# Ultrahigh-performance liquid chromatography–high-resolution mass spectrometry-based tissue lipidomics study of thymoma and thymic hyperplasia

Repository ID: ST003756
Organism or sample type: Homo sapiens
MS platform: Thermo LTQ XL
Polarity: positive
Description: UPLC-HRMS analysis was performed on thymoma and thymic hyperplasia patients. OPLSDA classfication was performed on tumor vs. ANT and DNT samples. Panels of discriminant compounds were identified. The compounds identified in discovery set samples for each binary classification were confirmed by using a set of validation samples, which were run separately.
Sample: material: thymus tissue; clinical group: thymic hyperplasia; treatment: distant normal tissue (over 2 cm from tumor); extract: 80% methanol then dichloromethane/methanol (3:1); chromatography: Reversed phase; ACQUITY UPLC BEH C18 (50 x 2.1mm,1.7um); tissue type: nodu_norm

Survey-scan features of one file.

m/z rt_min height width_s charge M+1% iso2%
785.623 7.33 3.9e3 18 - - -
762.500 7.33 3.2e3 8 - - -
785.543 7.33 2.9e3 8 - - -
682.361 7.36 3.9e3 52 - - -
792.586 7.38 2.0e4 15 1 53 -
855.576 7.38 4.8e3 12 - - -
156.149 7.38 4.1e3 14 - - -
132.101 7.40 6.6e4 28 - - -
775.551 7.42 4.5e3 11 - - -
819.604 7.42 4.1e3 12 1 45 -
118.122 7.42 4.0e3 12 - - -
540.532 7.45 1.2e4 16 1 39 -
705.566 7.45 3.3e3 11 - - -
854.571 7.47 8.4e3 15 - - -
818.602 7.47 7.2e3 14 - - -
705.620 7.47 3.5e3 9 - - -
612.590 7.49 8.9e3 12 1 36 -
150.112 7.49 6.2e3 63 - - -
904.634 7.49 6.0e3 11 - - -
798.598 7.51 8.5e3 15 1 45 24
196.872 7.51 6.2e3 9 - - -
656.522 7.51 3.2e3 17 1 46 -
360.361 7.51 3.1e3 10 - - -
430.407 7.53 1.5e4 146 - - -
957.524 7.53 7.9e3 13 1 48 -
100.512 7.54 4.8e4 12 - - -
932.619 7.54 2.7e4 14 1 58 16
100.623 7.54 2.3e4 12 - - -
627.532 7.54 4.2e3 11 1 41 -
524.502 7.56 3.0e4 9 1 25 5
572.486 7.56 1.5e4 47 1 34 -
909.542 7.56 1.1e4 12 1 44 -
569.559 7.56 9.1e3 10 1 41 -
887.561 7.56 6.5e3 13 1 66 26
758.530 7.56 3.3e3 10 - - -
494.564 7.58 1.4e4 11 1 29 -
196.868 7.58 7.6e3 12 - - -
684.554 7.58 6.0e3 15 1 52 -
1045.498 7.58 3.1e3 15 - - -
808.583 7.60 6.8e4 21 - - -
780.632 7.60 2.9e3 38 - - -
930.602 7.62 4.0e3 16 - - -
792.549 7.65 5.8e3 16 - - -
784.633 7.71 3.6e3 14 - - -
784.522 7.71 3.1e3 16 - - -
275.277 7.73 4.5e3 15 - - -
784.528 7.73 3.1e3 7 - - -
762.525 7.74 1.9e4 18 1 38 -
784.612 7.74 6.8e3 13 - - -
325.219 7.74 3.9e3 49 - - -
785.557 7.74 3.2e3 12 - - -
778.535 7.74 3.0e3 9 1 50 -
766.551 7.76 7.1e3 10 - - -
784.620 7.76 6.0e3 13 - - -
112.075 7.76 5.6e3 11 - - -
682.538 7.78 1.8e4 12 1 37 8
132.138 7.78 3.0e3 27 - - -
746.568 7.80 5.8e4 15 1 30 -
710.570 7.80 4.9e4 11 1 35 8
111.091 7.80 4.8e4 20 - - -
838.556 7.85 1.7e4 22 - - -
796.582 7.87 3.0e4 12 1 41 -
880.587 7.87 2.1e4 10 1 36 -
748.573 7.87 4.4e3 13 - - -
774.598 7.89 2.7e4 14 1 44 10
692.556 7.89 7.3e3 16 1 46 -
839.558 7.91 8.6e3 21 - - -
568.579 7.91 3.3e3 15 - - -
115.122 7.93 5.9e4 32 - - -
751.543 7.93 6.4e3 14 1 28 -
531.349 7.93 5.0e3 67 - - -
610.235 7.93 4.3e3 11 - - -
228.149 7.93 4.0e3 47 - - -
798.587 7.93 3.7e3 14 - - -
638.213 7.95 3.7e4 11 1 40 21
457.434 7.95 2.9e3 47 - - -
634.538 7.98 9.8e3 13 1 41 -
611.204 7.98 7.0e3 10 1 44 43
123.091 8.00 4.8e3 22 - - -
606.507 8.00 4.0e3 12 - - -
610.217 8.00 2.9e3 11 1 63 104
610.209 8.02 8.7e3 12 - - -
568.588 8.02 3.3e3 11 - - -
750.540 8.04 1.3e4 14 - - -
198.741 8.04 4.1e3 23 - - -
800.612 8.04 3.7e3 13 - - -
158.117 8.04 2.9e3 20 - - -
584.523 8.05 1.3e4 15 1 35 -
143.154 8.05 1.3e4 57 - - -
718.571 8.05 7.6e3 26 - - -
464.371 8.05 4.0e3 21 - - -
756.552 8.07 3.9e4 12 1 35 -
836.613 8.07 9.6e3 15 1 55 -
502.290 8.07 6.2e3 12 1 23 -
556.492 8.07 3.3e3 13 - - -
111.091 8.09 5.3e4 42 - - -
522.595 8.09 9.6e3 52 - - -
218.211 8.09 3.0e3 78 - - -
115.122 8.11 6.0e4 9 - - -
660.554 8.11 1.0e4 19 - - -
632.522 8.11 6.0e3 19 1 53 -
766.536 8.13 2.1e4 21 - - -
782.566 8.13 1.1e4 18 1 52 -
660.638 8.15 1.4e4 59 1 42 -
661.557 8.16 5.2e3 18 - - -
810.523 8.16 3.3e3 24 - - -
530.345 8.18 1.7e4 86 - - -
151.096 8.18 6.8e3 25 - - -
833.598 8.18 6.7e3 13 - - -
196.863 8.18 5.5e3 6 - - -
523.598 8.18 4.6e3 35 - - -
205.085 8.18 4.5e3 48 - - -
324.216 8.20 2.7e4 61 - - -
600.518 8.20 1.3e4 11 1 30 -
100.111 8.22 1.8e4 87 - - -
724.524 8.22 4.8e3 14 - - -
159.149 8.22 4.3e3 29 - - -
875.529 8.24 3.5e3 30 1 54 -
522.522 8.26 2.6e4 9 1 26 -
594.580 8.26 2.3e4 11 1 35 -
130.158 8.26 2.3e4 85 - - -
567.580 8.26 7.6e3 11 - - -
792.551 8.26 4.0e3 18 1 49 -
402.392 8.26 3.2e3 35 - - -
115.122 8.28 5.7e4 5 - - -
719.575 8.28 3.1e3 32 - - -
184.180 8.29 1.4e4 88 - - -
103.122 8.29 7.3e3 46 - - -
798.597 8.33 4.4e3 25 - - -
820.617 8.33 3.6e3 24 - - -
604.579 8.35 8.3e3 9 1 35 -
268.299 8.37 1.9e4 12 1 15 -
198.745 8.37 5.0e3 48 - - -
768.551 8.39 1.8e4 13 1 42 14
311.330 8.39 6.9e3 12 - - -
273.493 8.39 4.6e3 12 - - -
777.568 8.39 4.6e3 8 - - -
548.538 8.39 4.0e3 9 - - -
269.283 8.39 3.7e3 13 - - -
708.481 8.40 1.1e4 16 1 48 -
731.488 8.40 4.5e3 16 - - -
721.504 8.40 3.4e3 12 - - -
708.474 8.42 9.3e3 7 1 59 -
708.552 8.42 8.3e3 14 - - -
685.433 8.42 5.9e3 12 - - -
709.476 8.42 4.4e3 7 - - -
198.739 8.42 4.4e3 8 - - -
708.421 8.42 4.1e3 15 - - -
429.242 8.42 3.6e3 11 - - -
708.605 8.42 3.4e3 12 - - -
774.538 8.42 3.1e3 18 - - -
764.571 8.44 2.0e4 14 1 47 15
807.613 8.44 4.6e3 16 1 79 -
752.535 8.44 4.6e3 13 1 45 -
177.130 8.44 3.8e3 15 - - -
552.303 8.44 3.8e3 13 - - -
722.521 8.44 3.6e3 13 - - -
495.231 8.44 3.1e3 17 - - -
754.535 8.46 1.2e4 13 1 44 -
384.934 8.46 8.9e3 86 - - -
681.501 8.46 4.8e3 7 - - -
799.601 8.46 2.9e3 22 - - -
906.603 8.48 2.3e4 15 1 46 20
777.566 8.48 7.4e3 16 1 65 -
775.550 8.48 5.5e3 13 1 77 -
608.373 8.48 4.9e3 7 - - -
316.963 8.48 3.2e3 15 - - -
173.201 8.48 3.2e3 23 - - -
779.583 8.48 3.1e3 12 - - -
582.507 8.49 4.9e4 12 1 27 6
732.552 8.49 4.2e4 13 1 30 -
551.304 8.49 7.1e3 7 - - -
773.535 8.49 6.0e3 18 - - -
607.370 8.49 4.5e3 13 - - -
680.507 8.49 4.0e3 15 - - -
495.221 8.51 3.9e3 7 1 42 -
272.937 8.51 3.6e3 6 - - -
658.539 8.53 3.2e4 13 1 34 7
478.291 8.53 6.7e3 17 1 29 -
708.577 8.53 4.8e3 15 - - -
146.173 8.53 3.4e3 8 - - -
686.570 8.54 4.3e4 12 1 35 10
836.614 8.54 1.0e4 13 - - -
719.603 8.54 5.4e3 13 - - -
551.294 8.54 4.2e3 16 - - -
146.173 8.56 3.0e3 14 - - -
175.163 8.58 5.4e3 13 - - -
143.081 8.58 3.4e3 9 - - -
196.154 8.60 4.7e3 54 - - -
116.143 8.62 3.6e4 68 - - -
104.106 8.62 2.4e4 84 - - -
712.585 8.62 2.3e4 10 1 41 11
684.554 8.62 1.4e4 14 1 45 -
151.061 8.62 3.1e3 19 - - -
487.038 8.62 2.9e3 21 - - -
115.122 8.64 5.5e4 30 - - -
240.180 8.65 6.8e3 65 - - -
727.546 8.65 5.9e3 16 1 34 -
726.542 8.71 1.7e4 11 - - -
611.606 8.71 6.3e3 10 - - -
